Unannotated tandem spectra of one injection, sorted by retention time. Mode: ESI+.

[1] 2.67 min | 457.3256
457.3224;100.0  440.3831;17.3  375.3151;13.3  173.0342;7.2  397.2146;5.5  397.2722;2.7  88.1204;2.6

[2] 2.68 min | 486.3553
88.1154;100.0  366.2906;43.9  469.1863;39.7  426.2998;37.9  100.1100;11.5  137.0972;5.4  119.0833;5.0  83.0900;4.2

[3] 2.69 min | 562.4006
88.1132;100.0  307.2655;69.3  503.2538;52.1  504.1882;48.2  502.1226;28.9  509.2112;23.3  545.3928;18.1  463.2087;16.6  506.3043;11.6  184.0658;7.0  104.1040;4.4

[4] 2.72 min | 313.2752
149.0226;100.0  91.0553;78.1  313.2719;74.4  205.0855;27.8  268.2476;7.4  296.1862;7.0  65.0392;4.9  295.2024;3.5  88.1122;3.4  121.0252;3.0  57.0746;2.6  257.2518;2.2  129.0570;2.1  221.1712;2.0

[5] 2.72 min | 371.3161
354.3444;100.0  59.0636;15.9  129.0538;8.6  234.2222;7.1  109.0999;5.2  241.1810;4.8  69.0761;4.1  59.0726;3.8  123.1196;3.8  353.3502;3.5  88.1142;3.5  318.3172;3.3  266.9880;3.1  95.0866;3.0  354.3730;2.3  336.3398;2.3  70.0798;2.1  259.1874;2.0

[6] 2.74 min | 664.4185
664.4185;100.0  184.0753;37.3  124.9996;1.7  86.0994;1.3

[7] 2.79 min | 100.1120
55.0576;100.0  83.0879;70.7  100.1141;68.0  53.0411;3.6  58.0716;2.9

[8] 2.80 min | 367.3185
280.0927;100.0  325.1924;68.6  280.2103;54.6  308.1942;47.7  88.1135;37.9  266.1367;35.4  280.1631;27.3  279.0870;27.2  225.1674;24.4  84.0825;19.9  102.1263;16.5  211.1091;15.8  89.1121;15.4

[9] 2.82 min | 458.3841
321.2093;100.0  458.3906;21.5  324.2137;16.5  88.1147;12.9  398.2489;12.2  395.2562;12.2  323.2088;11.0  441.2440;8.6  338.2010;7.5  100.1118;4.6  423.3905;4.2  157.0842;3.8  55.0591;2.3

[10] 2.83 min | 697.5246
697.5184;100.0  680.4421;14.8  309.2702;12.0  638.3561;8.2  379.2806;4.0  310.2915;2.9  637.2244;2.1  102.1322;1.6  102.1242;1.0  59.0619;0.9

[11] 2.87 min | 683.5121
683.5049;100.0  88.1138;7.0  563.2926;6.1  623.3622;5.5  623.2213;1.8  184.0719;1.5  413.2606;1.5  222.0817;1.1

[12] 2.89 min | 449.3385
449.3385;100.0  59.0631;30.1  366.1854;4.8  88.1149;4.7

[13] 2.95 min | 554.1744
371.1015;100.0  355.0694;70.4  554.1741;29.6  223.0646;28.0  281.0511;27.5  266.9992;21.2  207.0311;12.7  537.1511;10.5  297.0826;4.9  519.1332;4.7  537.4346;3.7  341.0163;3.5  445.1200;3.5  265.0184;2.5  429.0821;2.4  73.0471;2.3  503.1104;2.1

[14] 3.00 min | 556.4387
556.4399;100.0  373.0980;74.8  357.0685;53.6  371.2268;27.3  371.0980;24.6  355.0715;20.6  372.1026;17.6  539.1499;14.7  283.0492;14.1  223.0621;13.5  356.0733;12.1  521.1395;11.8  496.1969;11.6  268.9971;11.3  281.0500;11.0  267.9981;9.7  225.0598;9.7  209.0307;8.5  133.0869;8.4  299.0786;7.5  207.0303;6.7  266.9949;6.4  282.0523;5.3  224.0671;5.0  177.1129;4.3  73.0477;4.0  89.0619;3.2  267.0047;2.9  208.0355;2.9  356.0508;2.9  430.0807;2.7  539.4075;2.7  343.0191;2.5  384.2448;2.2  371.1293;2.2  431.0759;2.0

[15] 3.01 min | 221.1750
143.0562;100.0  82.9993;59.2  203.0713;46.3  101.0069;42.0  203.1125;30.9  193.1657;30.1  100.9791;21.8  161.0089;13.8  111.0836;11.4  98.9758;10.8  99.0446;10.8  79.0514;9.6

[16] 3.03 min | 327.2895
98.9853;100.0  251.0013;78.8  174.9920;63.4  215.0240;19.8  228.0915;12.2  310.2885;11.4  88.1143;10.1  152.0562;10.0  251.0447;9.4  88.0781;9.1  109.0999;7.9  310.1910;7.6  267.0077;7.1  251.0622;6.8  153.0676;6.5  296.9223;5.6  292.2711;5.5  155.0765;5.4  57.0719;5.3  81.0701;4.9  77.0420;4.7  89.0820;4.1  151.0508;4.0  310.2318;3.8  69.0712;3.6  165.1643;2.8

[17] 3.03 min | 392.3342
149.0239;100.0  234.2041;66.0  150.0264;50.0  250.1978;19.1  167.0334;17.2  392.3311;15.1  351.3047;13.0  204.1921;12.8  271.9389;10.0  206.2087;8.5  279.1588;7.3  232.1866;7.2  168.0394;6.5  233.2093;5.9  205.2024;5.9  71.0879;5.3  280.1593;4.8  346.3420;4.3  176.1632;4.0  262.1544;3.5  65.0466;3.5  162.1474;3.3  254.9967;3.2  252.9841;3.1  190.1819;2.4  113.1347;2.4  374.2507;2.2  57.0732;2.1  318.3293;2.1  309.1811;2.0  134.1123;2.0

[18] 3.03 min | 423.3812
341.1927;100.0  405.3851;59.5  363.2270;28.1  382.2716;19.2  170.9977;16.1  405.2336;14.9  405.2496;14.9  258.9721;11.9  382.2247;9.6  405.3543;5.0  341.2252;4.5  323.2238;4.4

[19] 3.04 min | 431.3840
431.3830;100.0  244.1906;19.6  228.1988;11.6  173.1311;5.8  209.1533;5.4  81.0719;4.0  175.1523;3.9  193.1576;3.7  211.1634;3.5  131.0839;3.3  244.2517;2.8  386.3405;2.8  226.1808;2.2  191.1444;2.2  95.0884;2.1  93.0750;2.1  208.1782;2.1  329.9691;1.8  147.1189;1.7  149.1294;1.6  121.1061;1.6  133.0953;1.5  396.3582;1.4  55.0559;1.4  389.1557;1.4  209.1866;1.4  198.1764;1.4  123.1189;1.3  311.3129;1.3  107.0837;1.3  156.1382;1.2  109.1004;1.1  227.1641;1.1  312.3004;1.1  111.0888;1.0  192.1440;1.0

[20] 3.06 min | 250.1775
250.1766;100.0  208.1835;39.8  166.1314;30.9  124.0881;26.9  233.2144;8.4  150.1024;6.8  84.0796;6.1  208.1112;5.3  204.1456;4.2  149.1063;3.6  204.1884;3.2  199.0366;3.1  108.0879;3.1  166.0879;2.8  208.1479;2.1  171.1379;1.9  167.1564;1.9  123.0781;1.6  59.0612;1.1  192.1459;1.0

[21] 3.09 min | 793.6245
408.3060;100.0  689.4983;92.5  793.6232;51.4  673.5043;40.6  250.1759;33.8  221.1753;25.9  487.2321;25.1  449.3707;16.4  449.2634;14.2  776.4946;11.5  733.5296;11.2  711.5019;11.0  689.5494;10.9  673.4765;10.7  673.5420;10.7  629.4670;10.4  733.4731;9.8  509.2366;9.3  733.4958;8.4  615.4662;7.7  449.1940;6.6  775.5706;5.8  733.5971;5.6  733.5653;4.2  389.2517;4.1  367.2797;4.0  406.2945;3.1  184.0674;2.8  615.4435;2.6  447.3025;2.2  391.2886;2.0

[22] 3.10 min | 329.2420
329.2405;100.0  98.9848;15.1  252.9965;7.7  174.9916;5.9  250.9991;3.9  176.9888;2.6  242.1507;1.6  312.3097;1.3  255.1179;1.2  71.0876;0.9  177.0129;0.8  57.0777;0.6  88.1099;0.6  83.0839;0.5  326.9531;0.5  80.9744;0.5

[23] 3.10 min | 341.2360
323.2269;100.0  59.0636;7.3  215.0233;4.9  113.0596;4.0  341.2375;3.5  167.0926;3.4  229.0324;2.8  281.2448;2.5  229.0538;2.3

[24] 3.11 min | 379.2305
338.1992;100.0  379.2280;36.3  280.0940;17.0  336.1870;13.7  319.2495;8.0  296.1810;7.7  236.1344;6.9  361.3060;4.2  279.0937;4.2  319.1537;4.0  319.3000;4.0  127.0986;3.4  84.0771;3.2  194.0922;3.1  172.9401;2.9  338.2273;2.7  337.1790;2.7  334.1767;2.7  210.0930;2.2

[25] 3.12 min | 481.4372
339.2008;100.0  481.4332;66.7  421.2053;64.8  421.1710;56.7  259.1332;50.1  338.2091;49.1  440.3198;40.0  380.2277;31.2  421.3004;28.6  323.2179;28.4  309.2212;25.3  59.0646;22.5  479.7832;21.4  464.3086;20.0  339.2327;16.2  327.9670;12.6  440.2978;11.7  393.3390;11.1  309.2062;9.4  464.4061;9.0  463.3482;9.0  446.3297;8.8  445.3730;8.8  382.2397;8.2  373.9652;8.1  347.2190;7.8  123.0703;7.7  259.1146;7.5  123.0640;6.2  439.3188;5.8  423.2104;5.7  382.2604;5.4  361.2456;5.3  88.1095;5.2  224.0846;4.2

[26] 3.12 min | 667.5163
667.5172;100.0  323.2244;27.5  309.2096;24.9  607.4963;21.5  383.2445;4.4  341.2331;1.1  327.2178;0.6

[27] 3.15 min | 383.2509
323.2259;100.0  383.2550;35.4

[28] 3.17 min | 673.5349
329.2430;100.0  673.5311;55.1  367.2814;15.3  613.4991;9.8  389.2653;3.9  315.2211;2.3

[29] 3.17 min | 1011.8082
667.5175;100.0  1011.8083;99.9  727.5398;11.2  309.2105;7.8  635.4973;4.0  383.2467;2.9  653.4960;2.8

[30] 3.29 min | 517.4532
132.1382;100.0  397.2570;15.8  337.2503;15.1  457.2888;11.7  457.1891;9.4  499.3790;8.6  482.3485;4.8  86.0946;4.4  482.3885;3.6  269.9773;3.6  338.1946;3.5  434.2350;3.4  426.3098;3.4  397.2315;3.3  123.0413;2.4  59.0623;2.3  385.3325;2.1  157.0878;2.1  337.2216;2.0

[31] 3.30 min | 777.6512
777.6439;100.0  392.2872;85.0  391.2836;74.2  234.2043;67.7  149.0233;41.2  250.2000;31.4  204.1924;22.4  392.3337;21.4  167.0326;19.4  233.1951;13.6  279.1611;8.6  205.1992;8.3  150.0286;7.9  280.1662;7.5  717.4941;7.3  244.1900;5.9  346.3303;5.4  261.1516;5.2  413.2700;4.7  206.2068;4.5  387.3228;3.8  113.1338;3.5  227.1632;3.5  592.3630;3.2  190.1412;3.2  245.2179;2.9  717.4683;2.9  133.0916;2.8  386.3324;2.7  176.1514;2.5  262.1489;2.3  279.2001;2.2  704.4802;2.1  386.2556;2.1  184.0723;2.0  168.0408;2.0

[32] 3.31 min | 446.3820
446.3846;100.0  59.0636;29.7  411.3102;3.3  364.2087;3.1  60.0728;1.9  60.0845;1.9  405.3508;1.7  187.1279;1.1  88.1117;0.8

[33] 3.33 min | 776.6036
391.2854;100.0  149.0224;32.9  716.4304;19.0  167.0339;10.6  591.3674;9.4  279.1548;6.8  261.1454;5.9  716.4984;4.9  113.1341;3.9  71.0890;3.6  133.0854;3.5  716.5229;3.3  177.1090;3.2  175.1502;2.9  228.1952;2.8  167.0209;2.4

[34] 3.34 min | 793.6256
408.3060;100.0  221.1736;42.7  250.1770;35.1  266.1748;24.5  222.1855;16.9  733.4828;14.6  362.3091;10.8  403.2294;8.5  362.2923;8.1  184.0766;8.1  249.1700;8.0  391.2795;6.7  689.4400;6.7  220.1629;6.3  185.0717;5.8  413.2746;5.8  408.3400;5.1  733.4417;4.6  689.4567;4.5  248.1638;4.0  403.3144;3.4  744.4935;2.3  167.0346;2.2

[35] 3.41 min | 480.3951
480.3940;100.0  88.1135;65.4  89.1170;24.6  463.3970;4.5  90.1210;4.0  420.2446;3.7  355.0920;3.5  463.3761;1.9  420.1861;1.8  371.1042;1.7  223.0699;1.7  463.4191;1.4  445.3740;1.4  100.1165;1.3

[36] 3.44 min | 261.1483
98.9764;100.0  139.9994;27.4  141.0035;25.2  99.9799;23.7  159.0275;21.9  141.0399;21.5  201.0951;19.2  201.0235;17.8  160.0366;17.1  201.0651;13.7  159.9907;13.4  158.9955;11.0  99.0104;7.7  138.9992;6.8  159.0139;4.9  159.9131;2.4

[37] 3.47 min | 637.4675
637.4706;100.0  628.9537;13.3  297.3177;7.5  492.4264;5.8  496.4149;4.8  177.1090;4.5  133.0848;4.3  350.1919;3.8  629.4668;3.3  619.4958;3.2  349.1853;3.0  413.2875;2.0  628.9836;1.9  349.1971;1.8  635.4335;1.6  620.4482;1.6  173.0782;1.6  502.8168;1.5  217.1044;1.0  184.0695;0.9  581.2431;0.8  577.3670;0.8  491.4361;0.7  89.0569;0.6  88.1164;0.6  89.0643;0.5

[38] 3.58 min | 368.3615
368.3630;100.0  59.0625;87.3  351.2363;26.7  351.3278;24.2  88.1146;21.2  310.3419;14.4  281.0986;12.1  333.2080;10.4  333.3137;6.9  100.1156;6.7  102.1289;6.1  312.1934;6.0  225.1238;5.7  155.0796;5.7  333.2750;5.6  328.9756;5.5  309.2065;5.3  123.1141;5.3  291.2097;5.2  285.1646;5.1  285.2344;5.1  283.2206;5.1  280.1837;5.1  310.3122;5.0  253.1699;4.8  197.1002;4.8  246.0102;4.8  280.1055;4.8  102.0898;4.4  210.1549;4.4  326.1950;4.1  181.1288;4.1  310.1690;4.0  310.2982;4.0  351.1948;3.9  267.1178;3.7

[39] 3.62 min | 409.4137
149.0237;100.0  392.2876;64.3  150.0267;46.3  167.0335;14.5  280.1608;8.4  168.0361;6.5  279.1555;5.3  71.0877;4.1  113.1330;3.7  100.1128;2.7  57.0738;2.6  262.1516;2.4

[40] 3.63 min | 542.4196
542.4176;100.0  507.3414;23.2  100.1126;14.7  225.0048;12.8  482.2379;11.4  507.3200;9.1  88.1155;8.9  381.2968;7.9  525.4420;7.3  413.2531;4.4  240.9997;3.9  540.7173;3.8  235.0291;3.3  206.9986;3.1  525.3420;2.8  507.4712;2.8  253.0378;2.5  482.2546;2.4  525.4213;2.1  483.2352;2.0  313.1739;1.9  422.2347;1.9  235.0410;1.4  525.3679;1.4  525.4003;1.4  507.2614;1.4  222.9932;1.4  481.2106;1.4  471.4305;1.3  465.2970;1.3  201.1155;1.3  194.9643;1.3  422.2042;1.3  102.1250;1.3  152.0665;1.1  149.0268;1.1

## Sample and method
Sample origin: Mus musculus
Material: plasma
Genotype: db/db
Health: diabetic
Enos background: +/+
Data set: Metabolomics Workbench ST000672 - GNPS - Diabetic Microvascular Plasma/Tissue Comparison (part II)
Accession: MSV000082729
